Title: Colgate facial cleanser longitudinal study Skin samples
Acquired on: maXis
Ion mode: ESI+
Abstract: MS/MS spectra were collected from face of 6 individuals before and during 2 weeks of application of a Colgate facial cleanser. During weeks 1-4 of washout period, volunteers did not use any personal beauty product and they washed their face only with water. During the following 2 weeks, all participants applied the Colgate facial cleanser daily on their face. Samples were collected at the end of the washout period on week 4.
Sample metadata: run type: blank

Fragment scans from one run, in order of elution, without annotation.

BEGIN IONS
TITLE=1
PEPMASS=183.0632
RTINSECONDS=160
95.0828 14
97.9689 15
99.0440 21
113.9646 16
124.9353 4
153.0014 27
159.9710 21
183.0630 100
END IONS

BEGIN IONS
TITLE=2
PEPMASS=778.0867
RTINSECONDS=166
177.0641 19
247.9297 20
288.1245 20
337.9416 19
469.9724 29
561.9776 24
693.9954 100
694.9922 27
736.0421 26
778.0831 36
END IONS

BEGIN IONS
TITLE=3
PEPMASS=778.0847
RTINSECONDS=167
226.8608 23
235.9784 27
431.1030 29
453.2798 24
541.9609 25
542.9778 29
561.9667 28
693.9915 100
695.0024 24
736.0436 61
END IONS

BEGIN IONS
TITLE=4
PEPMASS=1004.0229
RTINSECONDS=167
80.9478 11
408.0026 10
516.8611 6
646.1203 6
747.0849 7
844.9583 9
922.0499 10
943.9880 100
945.0204 22
949.3401 8
END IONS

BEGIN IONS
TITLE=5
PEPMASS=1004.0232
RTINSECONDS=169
155.0341 11
349.0699 8
548.2101 11
660.8133 9
665.7871 12
748.8865 15
785.6040 8
829.9827 10
943.9955 100
944.9996 27
END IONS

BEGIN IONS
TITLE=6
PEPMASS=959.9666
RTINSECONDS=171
229.9271 19
319.9487 19
435.2443 18
473.8288 18
489.9096 21
693.0807 17
717.3333 20
957.9805 100
958.0412 23
959.9611 52
END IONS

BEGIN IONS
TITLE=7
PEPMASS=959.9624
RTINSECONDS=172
250.9254 34
347.2121 29
453.9496 27
523.9220 30
545.9606 32
561.9379 31
566.9483 32
753.7929 34
957.9880 70
959.9672 100
END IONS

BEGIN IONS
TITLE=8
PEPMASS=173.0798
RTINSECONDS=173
112.0753 19
131.9255 20
149.9426 23
173.0825 100
END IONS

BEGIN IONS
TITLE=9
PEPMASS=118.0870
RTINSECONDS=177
118.0454 16
118.0877 100
118.1260 19
END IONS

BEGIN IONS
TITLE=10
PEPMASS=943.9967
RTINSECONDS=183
191.1490 7
425.2195 8
443.1634 9
503.9308 10
558.7636 9
662.7881 11
711.9012 9
748.8309 8
797.8438 13
943.9949 100
END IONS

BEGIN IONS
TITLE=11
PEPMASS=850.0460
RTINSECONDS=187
230.9291 6
299.9253 7
451.9459 6
543.9625 11
563.9719 12
656.0100 6
675.9848 16
808.0058 100
809.0042 23
850.0521 29
END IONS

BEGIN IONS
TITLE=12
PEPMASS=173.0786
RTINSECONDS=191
97.0672 13
128.1008 12
150.0131 16
173.0795 100
END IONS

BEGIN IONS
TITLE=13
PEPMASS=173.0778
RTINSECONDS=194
132.0037 8
150.0179 10
173.0806 100
END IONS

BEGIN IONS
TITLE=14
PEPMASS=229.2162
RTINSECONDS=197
149.0594 100
170.1256 15
211.0890 10
211.1314 19
END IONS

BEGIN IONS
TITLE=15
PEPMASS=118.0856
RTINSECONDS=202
100.0745 10
118.0869 100
END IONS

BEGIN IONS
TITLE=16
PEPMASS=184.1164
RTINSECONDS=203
96.0920 23
97.9660 23
99.0438 28
153.0533 23
161.0976 44
167.1106 24
179.1100 31
179.9694 19
181.1245 20
184.1124 100
END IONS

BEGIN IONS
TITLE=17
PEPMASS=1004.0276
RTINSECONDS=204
83.0614 8
225.1110 7
300.8952 12
319.1873 7
531.1099 7
576.8658 7
606.1183 5
774.8050 6
943.9885 100
944.9905 15
END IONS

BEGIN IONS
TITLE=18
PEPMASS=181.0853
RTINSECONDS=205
112.9683 34
157.9749 17
181.0832 100
END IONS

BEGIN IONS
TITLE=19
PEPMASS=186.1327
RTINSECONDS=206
101.9913 21
144.1053 15
153.9502 18
163.1148 100
164.1213 31
167.1457 15
170.0545 32
170.0840 18
181.1425 19
186.1344 47
END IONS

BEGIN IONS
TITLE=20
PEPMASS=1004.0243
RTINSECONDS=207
153.0235 11
209.1145 9
241.1499 8
289.1967 10
344.9162 10
716.9366 8
854.6509 8
932.0933 8
943.9885 100
945.0078 11
END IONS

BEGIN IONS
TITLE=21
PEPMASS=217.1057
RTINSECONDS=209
214.0862 9
217.1052 100
END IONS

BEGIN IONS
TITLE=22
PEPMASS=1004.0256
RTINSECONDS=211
82.9494 8
297.1618 8
374.9420 20
552.8063 9
563.9812 8
763.2186 8
773.7626 9
943.9901 100
944.4990 11
944.9907 16
END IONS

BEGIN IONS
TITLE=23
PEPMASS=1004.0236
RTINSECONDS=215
253.1026 8
264.1509 10
301.9997 12
313.9519 12
351.2613 12
689.3962 10
874.3050 11
944.0010 100
945.0097 17
945.1465 8
END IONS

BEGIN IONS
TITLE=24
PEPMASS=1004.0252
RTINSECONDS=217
161.0153 14
302.1748 12
325.1852 13
337.2810 10
674.8063 10
791.9957 11
943.9889 100
944.9963 37
946.0220 11
964.8597 11
END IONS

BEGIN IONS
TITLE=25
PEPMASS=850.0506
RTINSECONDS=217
248.9198 4
297.9305 4
299.9312 11
441.9943 4
563.9669 7
675.9813 9
695.9884 8
807.9995 100
809.0020 15
850.0444 28
END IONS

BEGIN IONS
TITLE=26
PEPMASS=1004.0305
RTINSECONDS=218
167.0884 9
328.9785 15
397.0685 10
495.0582 10
564.0319 9
854.9538 11
943.9958 100
944.0634 11
946.2398 11
947.0380 10
END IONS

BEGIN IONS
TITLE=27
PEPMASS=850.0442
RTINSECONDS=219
245.9354 4
319.9357 4
320.0580 4
563.9553 4
584.9603 4
675.9794 18
807.8904 4
807.9972 100
808.9955 12
850.0474 43
END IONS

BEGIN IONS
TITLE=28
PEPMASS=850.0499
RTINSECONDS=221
319.9275 8
460.9836 8
543.9575 12
563.9692 14
635.9633 8
655.9888 8
675.9782 15
807.9979 100
809.0092 20
850.0519 45
END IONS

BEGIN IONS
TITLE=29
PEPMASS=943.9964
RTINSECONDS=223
209.0775 6
215.0609 6
395.2376 8
473.9045 7
666.9799 6
690.1690 6
743.0898 8
907.9302 6
941.0753 7
943.9949 100
END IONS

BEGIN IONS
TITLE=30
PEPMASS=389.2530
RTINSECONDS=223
158.0163 14
214.1212 19
241.1494 22
279.1600 12
283.8617 5
307.1435 26
311.2288 14
387.1703 9
389.2513 100
END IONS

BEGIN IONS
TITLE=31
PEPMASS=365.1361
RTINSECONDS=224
117.0932 10
173.0752 3
175.1401 4
243.1036 4
297.2352 4
317.2008 3
321.1199 5
323.1039 3
326.0204 4
365.1372 100
END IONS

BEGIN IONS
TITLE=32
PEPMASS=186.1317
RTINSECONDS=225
89.0407 13
91.0572 11
107.0801 11
115.0787 14
131.0329 9
146.9611 6
163.1145 100
164.1130 10
178.8546 7
186.1315 24
END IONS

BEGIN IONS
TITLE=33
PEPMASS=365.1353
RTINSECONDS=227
160.9836 2
221.0446 6
240.0913 8
307.1400 4
323.2526 5
326.0114 5
340.2285 3
361.0725 3
363.2185 4
365.1354 100
END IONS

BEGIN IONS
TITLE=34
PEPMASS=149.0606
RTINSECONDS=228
107.0460 18
131.9290 18
132.0019 18
149.0611 100
END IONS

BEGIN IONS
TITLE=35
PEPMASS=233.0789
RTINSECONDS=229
223.0070 4
233.0777 100
END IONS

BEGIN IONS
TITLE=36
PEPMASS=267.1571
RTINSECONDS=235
167.0492 87
173.9944 24
205.1263 65
212.1417 74
249.1607 100
265.1416 55
END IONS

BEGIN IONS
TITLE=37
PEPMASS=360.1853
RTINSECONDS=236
127.0704 31
131.0661 20
163.0768 100
227.1196 8
232.0484 22
241.1361 27
307.1129 13
336.0152 16
341.9799 20
355.8660 17
END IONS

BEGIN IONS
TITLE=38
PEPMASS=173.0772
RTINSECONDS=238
131.9272 10
149.9375 12
150.0093 15
155.1087 15
173.0807 100
END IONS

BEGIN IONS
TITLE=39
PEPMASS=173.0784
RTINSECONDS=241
95.0846 11
173.0793 100
END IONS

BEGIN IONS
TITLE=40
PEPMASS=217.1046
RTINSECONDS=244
199.1646 26
217.1058 100
END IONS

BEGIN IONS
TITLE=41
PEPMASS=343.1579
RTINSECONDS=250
113.0945 8
163.0756 100
237.1077 7
285.0676 7
308.1810 11
325.9862 4
326.0262 6
341.1516 8
341.2689 29
END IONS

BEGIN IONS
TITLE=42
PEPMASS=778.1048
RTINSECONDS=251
265.0254 14
278.0219 14
317.9302 18
429.9643 14
439.9977 18
507.1294 17
535.0433 14
693.9888 100
694.9862 20
736.0540 24
END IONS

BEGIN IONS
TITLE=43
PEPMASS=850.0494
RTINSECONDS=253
320.9307 7
359.9522 8
451.9660 7
471.9586 8
538.0351 7
543.9420 8
675.9764 11
807.9958 100
808.9957 19
850.0456 39
END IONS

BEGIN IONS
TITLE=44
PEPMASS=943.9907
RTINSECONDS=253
200.9034 12
206.1136 11
207.0576 7
225.1095 9
333.1862 7
338.1144 7
365.2026 7
449.9367 9
650.9230 7
943.9904 100
END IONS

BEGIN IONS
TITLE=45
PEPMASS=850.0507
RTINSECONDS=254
245.9400 12
319.9385 10
451.9450 8
543.9621 11
583.9824 11
655.9830 11
675.9849 34
808.0033 100
809.0117 33
850.0405 52
END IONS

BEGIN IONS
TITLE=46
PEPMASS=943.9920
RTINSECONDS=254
299.1651 13
325.9100 10
407.1485 9
410.8482 9
543.2863 9
548.6264 8
553.0463 11
583.7877 10
902.0535 8
943.9899 100
END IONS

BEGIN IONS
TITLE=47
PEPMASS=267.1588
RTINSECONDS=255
197.0528 15
217.1969 19
248.1179 13
267.1555 100
END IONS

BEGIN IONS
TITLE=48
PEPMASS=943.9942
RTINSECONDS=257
247.1402 9
267.1563 7
335.1410 12
397.3776 8
403.2327 5
504.8682 6
539.0616 10
654.8882 5
822.1139 8
943.9910 100
END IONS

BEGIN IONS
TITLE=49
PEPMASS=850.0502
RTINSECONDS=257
236.9611 10
348.9612 6
471.9547 5
543.9577 8
563.9658 8
675.9797 17
693.9800 6
808.0001 100
808.9979 17
850.0488 42
END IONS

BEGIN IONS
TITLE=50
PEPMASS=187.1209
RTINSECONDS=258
143.0917 12
163.1100 12
164.1075 3
169.0901 4
181.1253 9
182.1230 13
187.1227 100
END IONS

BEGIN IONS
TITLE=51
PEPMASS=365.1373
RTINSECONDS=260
90.0616 9
167.0503 8
199.0349 5
211.0864 7
261.1581 7
282.8752 8
303.1094 7
303.2881 9
315.1162 5
365.1355 100
END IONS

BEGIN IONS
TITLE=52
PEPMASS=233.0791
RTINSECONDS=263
215.2056 9
233.0797 100
END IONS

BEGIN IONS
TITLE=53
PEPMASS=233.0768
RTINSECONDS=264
101.0564 100
199.0755 92
END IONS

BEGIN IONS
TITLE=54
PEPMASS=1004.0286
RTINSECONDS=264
185.1109 14
231.1337 8
336.0312 8
597.0961 8
622.9269 11
700.7823 8
719.3977 10
922.0172 8
943.9939 100
945.0048 19
END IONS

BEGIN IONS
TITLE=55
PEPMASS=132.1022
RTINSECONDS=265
126.9958 18
132.1027 100
END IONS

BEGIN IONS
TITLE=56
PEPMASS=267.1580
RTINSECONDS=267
137.0638 3
140.0653 8
185.0396 11
223.0692 4
232.2162 18
233.2227 19
245.0431 15
249.2041 16
265.1540 12
267.1559 100
END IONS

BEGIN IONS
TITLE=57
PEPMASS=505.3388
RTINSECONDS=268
158.9650 16
230.8983 16
239.1303 15
297.2450 13
319.9380 14
385.2063 11
462.0259 11
487.1019 15
503.0735 11
505.3315 100
END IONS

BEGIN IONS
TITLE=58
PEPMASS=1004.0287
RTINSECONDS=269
233.0810 9
305.1477 10
362.1238 12
397.0865 11
688.6364 12
693.0044 9
867.0268 11
943.9924 100
944.9962 20
947.0004 8
END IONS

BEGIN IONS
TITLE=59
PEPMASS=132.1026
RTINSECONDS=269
113.9599 18
132.1013 100
END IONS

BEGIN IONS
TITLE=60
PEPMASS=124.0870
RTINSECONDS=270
123.7958 23
124.0399 31
124.0860 100
124.1467 17
124.4153 20
END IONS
